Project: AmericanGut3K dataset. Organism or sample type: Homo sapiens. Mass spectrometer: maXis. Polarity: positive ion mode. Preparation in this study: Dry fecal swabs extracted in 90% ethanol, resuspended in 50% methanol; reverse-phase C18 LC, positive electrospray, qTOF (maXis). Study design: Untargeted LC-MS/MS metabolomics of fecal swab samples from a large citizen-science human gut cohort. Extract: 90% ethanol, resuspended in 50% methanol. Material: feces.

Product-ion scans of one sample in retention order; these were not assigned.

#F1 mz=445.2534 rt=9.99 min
1) (93.0621, 14)
2) (127.1152, 34)
3) (159.0263, 18)
4) (165.0762, 28)
5) (167.1442, 14)
6) (311.1920, 18)
7) (398.9974, 19)
8) (399.2281, 24)
9) (400.2463, 15)
10) (401.2414, 22)
11) (442.3658, 31)
12) (443.2418, 27)
13) (443.2971, 67)
14) (443.3394, 100)

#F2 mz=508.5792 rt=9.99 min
1) (99.0757, 8)
2) (157.1243, 11)
3) (173.1132, 9)
4) (239.1519, 8)
5) (241.1923, 8)
6) (299.3102, 7)
7) (310.3026, 6)
8) (378.2785, 6)
9) (406.3456, 8)
10) (413.2793, 7)
11) (462.4138, 13)
12) (478.5202, 6)
13) (490.4003, 8)
14) (490.5389, 7)
15) (491.8230, 7)
16) (493.3695, 7)
17) (495.3202, 11)
18) (505.3671, 12)
19) (505.4427, 6)
20) (505.5174, 6)
21) (506.3571, 10)
22) (506.4046, 7)
23) (506.4547, 6)
24) (506.5281, 95)
25) (508.5852, 100)

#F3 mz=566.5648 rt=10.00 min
1) (252.2698, 12)
2) (253.2739, 2)
3) (264.2690, 100)
4) (265.2717, 18)
5) (282.2788, 17)
6) (283.2814, 4)
7) (528.5115, 7)
8) (546.5262, 54)
9) (547.5291, 22)
10) (548.5296, 3)

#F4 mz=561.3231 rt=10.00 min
1) (252.2675, 7)
2) (264.2683, 100)
3) (265.2709, 8)
4) (282.2812, 14)
5) (528.5180, 3)
6) (546.5255, 35)
7) (547.5321, 5)
8) (559.3814, 15)
9) (559.5043, 3)
10) (561.3240, 12)

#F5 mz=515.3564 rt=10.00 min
1) (89.0567, 34)
2) (164.1083, 44)
3) (180.1231, 76)
4) (227.2004, 52)
5) (257.0952, 56)
6) (267.1804, 78)
7) (383.1691, 58)
8) (399.2417, 44)
9) (411.2709, 32)
10) (426.7788, 40)
11) (473.2822, 60)
12) (476.1561, 40)
13) (476.5386, 48)
14) (487.3163, 44)
15) (496.4459, 70)
16) (507.8433, 92)
17) (512.3438, 56)
18) (512.4242, 74)
19) (512.4748, 62)
20) (512.5238, 100)
21) (513.3374, 34)
22) (513.5082, 44)

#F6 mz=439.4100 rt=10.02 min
1) (87.0446, 14)
2) (97.1022, 7)
3) (98.9845, 22)
4) (100.9887, 9)
5) (117.0926, 6)
6) (177.1593, 11)
7) (214.2498, 6)
8) (227.1456, 9)
9) (257.1611, 7)
10) (282.1293, 8)
11) (283.1975, 6)
12) (289.1288, 6)
13) (422.3664, 10)
14) (436.4087, 10)
15) (437.1634, 8)
16) (437.1946, 7)
17) (437.2362, 14)
18) (437.3985, 12)
19) (439.4075, 100)

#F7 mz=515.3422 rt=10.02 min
1) (89.0642, 68)
2) (121.1018, 47)
3) (132.0975, 74)
4) (158.1205, 43)
5) (166.0931, 66)
6) (185.1550, 64)
7) (187.1027, 43)
8) (218.1156, 36)
9) (252.2656, 53)
10) (271.0736, 60)
11) (305.2893, 47)
12) (355.3037, 64)
13) (453.4239, 55)
14) (466.4407, 36)
15) (474.2814, 38)
16) (489.7736, 57)
17) (512.3109, 47)
18) (512.4625, 47)
19) (512.4949, 100)
20) (513.3782, 34)

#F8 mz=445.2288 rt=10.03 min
1) (135.1038, 24)
2) (135.9664, 18)
3) (141.0702, 20)
4) (163.1471, 17)
5) (165.0739, 29)
6) (177.0944, 27)
7) (205.1072, 24)
8) (258.2390, 26)
9) (341.2081, 30)
10) (399.2357, 49)
11) (401.2472, 20)
12) (442.4069, 39)
13) (443.2252, 14)
14) (443.2974, 100)
15) (443.3389, 83)

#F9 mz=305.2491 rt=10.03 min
1) (212.2350, 71)
2) (246.8844, 43)
3) (303.2755, 100)

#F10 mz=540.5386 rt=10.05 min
1) (132.0703, 11)
2) (236.2307, 9)
3) (243.2475, 14)
4) (256.2670, 38)
5) (257.2701, 11)
6) (264.2686, 73)
7) (265.2736, 13)
8) (266.2860, 32)
9) (267.2856, 15)
10) (268.0276, 10)
11) (270.2835, 13)
12) (281.3163, 10)
13) (282.2835, 24)
14) (284.3015, 68)
15) (298.3107, 10)
16) (303.3055, 18)
17) (365.3246, 11)
18) (504.5179, 21)
19) (505.5327, 16)
20) (520.5061, 22)
21) (521.5122, 12)
22) (522.5245, 99)
23) (523.5295, 54)
24) (537.3428, 16)
25) (537.4327, 18)
26) (538.4449, 32)
27) (538.5283, 24)
28) (540.5370, 100)

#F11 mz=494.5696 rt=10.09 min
1) (85.1038, 1)
2) (98.9857, 2)
3) (124.1186, 1)
4) (127.0586, 1)
5) (166.1002, 2)
6) (190.8737, 1)
7) (190.9631, 1)
8) (242.2501, 2)
9) (256.2489, 1)
10) (258.2766, 1)
11) (269.3058, 1)
12) (270.3234, 1)
13) (280.1953, 1)
14) (291.2839, 2)
15) (437.3669, 2)
16) (447.4027, 1)
17) (453.0020, 1)
18) (471.8213, 1)
19) (472.8823, 1)
20) (479.3300, 2)
21) (479.8811, 1)
22) (487.8398, 1)
23) (489.8044, 3)
24) (492.4145, 1)
25) (492.5087, 1)
26) (494.5653, 100)

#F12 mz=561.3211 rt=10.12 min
1) (87.0478, 8)
2) (88.0476, 6)
3) (253.2784, 6)
4) (255.2479, 5)
5) (262.2604, 6)
6) (264.2665, 56)
7) (282.2772, 11)
8) (284.2677, 6)
9) (310.3112, 9)
10) (358.1970, 6)
11) (391.3228, 6)
12) (452.4307, 7)
13) (457.2818, 9)
14) (457.3208, 6)
15) (458.2971, 9)
16) (479.4247, 5)
17) (511.9603, 8)
18) (515.2712, 6)
19) (515.3253, 9)
20) (541.5366, 5)
21) (546.5283, 31)
22) (547.5262, 7)
23) (549.9088, 5)
24) (559.1229, 9)
25) (559.3812, 100)
26) (559.5182, 33)
27) (559.5613, 12)
28) (561.3274, 79)

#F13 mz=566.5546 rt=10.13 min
1) (91.0523, 4)
2) (113.0438, 4)
3) (116.1088, 4)
4) (221.2277, 4)
5) (256.2719, 4)
6) (264.2693, 33)
7) (265.2769, 5)
8) (266.2852, 17)
9) (282.2794, 26)
10) (284.2993, 34)
11) (300.3033, 4)
12) (302.2999, 14)
13) (303.3121, 7)
14) (310.3181, 7)
15) (311.2999, 7)
16) (431.7690, 4)
17) (480.3399, 4)
18) (529.5142, 8)
19) (530.5306, 6)
20) (546.5203, 34)
21) (547.5243, 11)
22) (547.5779, 5)
23) (548.5385, 56)
24) (549.5423, 36)
25) (563.3456, 4)
26) (564.5288, 4)
27) (564.6599, 4)
28) (566.5486, 100)

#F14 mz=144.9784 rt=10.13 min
1) (84.0454, 3)
2) (121.9668, 100)
3) (123.9637, 3)
4) (131.9238, 3)
5) (131.9596, 13)

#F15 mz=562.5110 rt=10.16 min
1) (83.0830, 7)
2) (124.0875, 7)
3) (125.0882, 8)
4) (144.0963, 9)
5) (184.0701, 7)
6) (226.1233, 13)
7) (229.1161, 8)
8) (252.2693, 9)
9) (263.2481, 7)
10) (264.2717, 12)
11) (265.2613, 8)
12) (266.2810, 7)
13) (282.2814, 8)
14) (284.3035, 18)
15) (457.2614, 7)
16) (493.3803, 11)
17) (500.4668, 7)
18) (503.8526, 10)
19) (515.3145, 9)
20) (516.3301, 11)
21) (546.5157, 20)
22) (548.4876, 7)
23) (548.5366, 9)
24) (559.3821, 100)
25) (559.4952, 18)
26) (559.8681, 10)
27) (560.3818, 49)
28) (560.5118, 11)

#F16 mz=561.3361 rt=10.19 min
1) (79.0580, 12)
2) (87.0414, 6)
3) (103.0772, 6)
4) (147.1201, 6)
5) (149.1360, 10)
6) (151.0518, 8)
7) (159.1237, 7)
8) (183.1292, 8)
9) (254.2876, 9)
10) (262.2724, 10)
11) (264.2692, 13)
12) (278.2947, 8)
13) (284.2940, 6)
14) (299.1455, 9)
15) (404.3845, 6)
16) (430.2816, 9)
17) (460.3332, 11)
18) (473.2745, 7)
19) (493.1997, 9)
20) (511.8650, 7)
21) (515.3273, 9)
22) (558.3763, 12)
23) (558.4333, 10)
24) (558.5247, 9)
25) (558.5775, 8)
26) (559.2755, 7)
27) (559.3839, 100)
28) (559.4646, 7)

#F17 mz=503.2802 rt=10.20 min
1) (87.0424, 7)
2) (98.0703, 5)
3) (101.0583, 7)
4) (227.2012, 9)
5) (242.2677, 5)
6) (266.2847, 5)
7) (271.1514, 9)
8) (318.1626, 6)
9) (399.2407, 9)
10) (403.3562, 5)
11) (457.2718, 13)
12) (458.2855, 7)
13) (460.4622, 7)
14) (484.3620, 6)
15) (487.2796, 5)
16) (500.4657, 12)
17) (501.3365, 5)
18) (501.4661, 12)
19) (503.2835, 100)

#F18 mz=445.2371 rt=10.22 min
1) (168.0760, 6)
2) (243.1908, 7)
3) (284.0096, 8)
4) (294.2012, 6)
5) (294.2508, 5)
6) (335.1789, 5)
7) (341.2024, 6)
8) (359.0266, 5)
9) (399.2033, 5)
10) (400.2325, 7)
11) (442.3421, 5)
12) (443.1851, 7)
13) (443.3020, 35)
14) (445.2375, 100)

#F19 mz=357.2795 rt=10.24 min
1) (107.0856, 9)
2) (119.0801, 5)
3) (121.0977, 3)
4) (123.0775, 4)
5) (133.1029, 3)
6) (139.1083, 5)
7) (147.1187, 5)
8) (149.0966, 5)
9) (149.1328, 6)
10) (159.1187, 5)
11) (163.1531, 6)
12) (189.1594, 4)
13) (195.1342, 5)
14) (196.1244, 5)
15) (201.1665, 8)
16) (203.1800, 3)
17) (215.1784, 7)
18) (217.1940, 3)
19) (241.1904, 4)
20) (247.1564, 5)
21) (258.2294, 5)
22) (261.1897, 8)
23) (264.0782, 7)
24) (310.3066, 4)
25) (340.2655, 5)
26) (355.2457, 7)
27) (355.4163, 4)
28) (357.2767, 100)

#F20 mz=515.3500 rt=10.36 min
1) (118.1562, 6)
2) (183.0923, 5)
3) (232.1723, 5)
4) (246.0230, 5)
5) (283.2692, 7)
6) (291.7989, 5)
7) (327.1909, 4)
8) (397.1361, 7)
9) (408.4279, 5)
10) (426.2270, 5)
11) (427.2641, 4)
12) (454.3373, 5)
13) (469.2793, 6)
14) (469.3271, 7)
15) (471.3223, 7)
16) (475.8536, 4)
17) (490.2249, 5)
18) (512.3768, 5)
19) (512.4934, 5)
20) (512.5236, 10)
21) (513.3823, 7)
22) (513.5154, 5)
23) (515.3538, 100)

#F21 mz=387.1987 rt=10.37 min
1) (132.0724, 6)
2) (253.1953, 5)
3) (299.1526, 7)
4) (302.2853, 7)
5) (341.0925, 6)
6) (341.2009, 12)
7) (342.1848, 9)
8) (371.2323, 7)
9) (385.2120, 5)
10) (385.2716, 18)
11) (387.1986, 100)

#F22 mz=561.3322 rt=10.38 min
1) (111.1201, 9)
2) (143.1047, 4)
3) (151.1101, 5)
4) (165.1308, 5)
5) (179.1797, 4)
6) (217.2082, 7)
7) (225.1080, 5)
8) (247.2396, 4)
9) (263.2351, 20)
10) (265.2533, 11)
11) (270.2758, 4)
12) (281.2513, 8)
13) (283.2559, 5)
14) (296.2982, 5)
15) (298.2726, 5)
16) (306.2935, 5)
17) (310.3066, 8)
18) (341.1869, 6)
19) (430.2115, 4)
20) (515.1918, 5)
21) (515.3292, 8)
22) (558.3820, 7)
23) (558.5259, 7)
24) (559.3169, 10)
25) (559.3811, 100)
26) (559.4558, 9)
27) (559.5177, 26)
28) (561.3257, 90)

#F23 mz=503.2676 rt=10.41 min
1) (87.0451, 26)
2) (99.0730, 26)
3) (109.0996, 34)
4) (117.9595, 21)
5) (133.0628, 28)
6) (228.2070, 32)
7) (255.2325, 24)
8) (297.2097, 49)
9) (309.2188, 28)
10) (399.2330, 65)
11) (415.2256, 28)
12) (425.2918, 27)
13) (456.2652, 21)
14) (457.2397, 26)
15) (457.2730, 100)
16) (457.9249, 20)
17) (458.2273, 23)
18) (458.2788, 40)
19) (459.4714, 23)
20) (480.4344, 35)
21) (500.4648, 73)
22) (501.3371, 82)
23) (501.3787, 22)
24) (501.4614, 20)
25) (501.5132, 29)

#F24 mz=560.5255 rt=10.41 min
1) (87.0476, 28)
2) (121.0995, 24)
3) (137.0977, 32)
4) (146.0927, 25)
5) (157.1343, 18)
6) (166.0963, 31)
7) (177.1134, 22)
8) (214.1557, 25)
9) (220.2058, 23)
10) (252.2700, 21)
11) (263.2350, 25)
12) (311.3004, 39)
13) (324.3181, 21)
14) (347.3506, 21)
15) (357.1989, 48)
16) (457.2596, 51)
17) (481.9564, 19)
18) (514.4017, 22)
19) (515.3227, 26)
20) (516.3182, 25)
21) (521.5507, 21)
22) (556.5267, 20)
23) (557.3610, 22)
24) (557.5324, 18)
25) (558.3681, 52)
26) (558.5074, 36)
27) (558.5457, 19)
28) (560.5264, 100)

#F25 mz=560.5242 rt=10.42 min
1) (91.0526, 10)
2) (111.1185, 10)
3) (114.1494, 6)
4) (117.0897, 10)
5) (149.1368, 6)
6) (179.1412, 6)
7) (209.1967, 10)
8) (263.1918, 8)
9) (263.2927, 15)
10) (264.2693, 11)
11) (280.0056, 9)
12) (283.2683, 15)
13) (284.2862, 20)
14) (299.3058, 8)
15) (311.2912, 10)
16) (312.2925, 10)
17) (337.0243, 10)
18) (445.2502, 10)
19) (457.2680, 7)
20) (515.3174, 15)
21) (516.3150, 9)
22) (539.5656, 8)
23) (557.3806, 12)
24) (557.4434, 9)
25) (558.3920, 12)
26) (558.5175, 8)
27) (558.5767, 9)
28) (560.5275, 100)

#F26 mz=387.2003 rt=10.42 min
1) (255.1235, 8)
2) (283.1474, 6)
3) (309.9545, 7)
4) (341.1970, 15)
5) (347.3335, 5)
6) (385.2563, 23)
7) (385.2798, 17)
8) (387.2022, 100)

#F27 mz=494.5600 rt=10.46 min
1) (141.1626, 1)
2) (177.1184, 3)
3) (180.8671, 2)
4) (203.1230, 2)
5) (207.1051, 2)
6) (217.1901, 2)
7) (240.2416, 2)
8) (242.2486, 2)
9) (242.2837, 4)
10) (243.2838, 1)
11) (257.1083, 1)
12) (261.1389, 2)
13) (271.3204, 2)
14) (287.9669, 1)
15) (318.7871, 1)
16) (356.7567, 1)
17) (363.1751, 1)
18) (376.2291, 2)
19) (435.3600, 1)
20) (451.9067, 2)
21) (474.4790, 1)
22) (478.4629, 1)
23) (478.5026, 1)
24) (482.6893, 1)
25) (492.5050, 1)
26) (494.5659, 100)

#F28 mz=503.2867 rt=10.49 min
1) (168.0787, 7)
2) (227.1910, 5)
3) (283.1518, 6)
4) (389.3925, 6)
5) (417.3875, 9)
6) (427.2291, 6)
7) (457.2838, 23)
8) (484.3663, 6)
9) (484.4483, 8)
10) (499.7856, 8)
11) (500.2949, 11)
12) (500.4561, 12)
13) (501.3050, 9)
14) (501.3246, 15)
15) (501.3665, 15)
16) (501.4716, 9)
17) (503.2843, 100)

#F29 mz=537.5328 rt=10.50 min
1) (83.0861, 3)
2) (142.1700, 3)
3) (187.1213, 3)
4) (206.9247, 4)
5) (234.2210, 3)
6) (254.2480, 3)
7) (256.2726, 3)
8) (280.2415, 3)
9) (281.2610, 5)
10) (281.2990, 18)
11) (282.2786, 80)
12) (283.1834, 3)
13) (283.2811, 20)
14) (284.2772, 3)
15) (294.2314, 3)
16) (299.3040, 22)
17) (300.3180, 7)
18) (340.2744, 5)
19) (355.3118, 3)
20) (405.3543, 3)
21) (489.7854, 4)
22) (516.7004, 3)
23) (522.5127, 3)
24) (534.4997, 4)
25) (534.5423, 3)
26) (535.3813, 3)
27) (535.5435, 6)
28) (537.5300, 100)
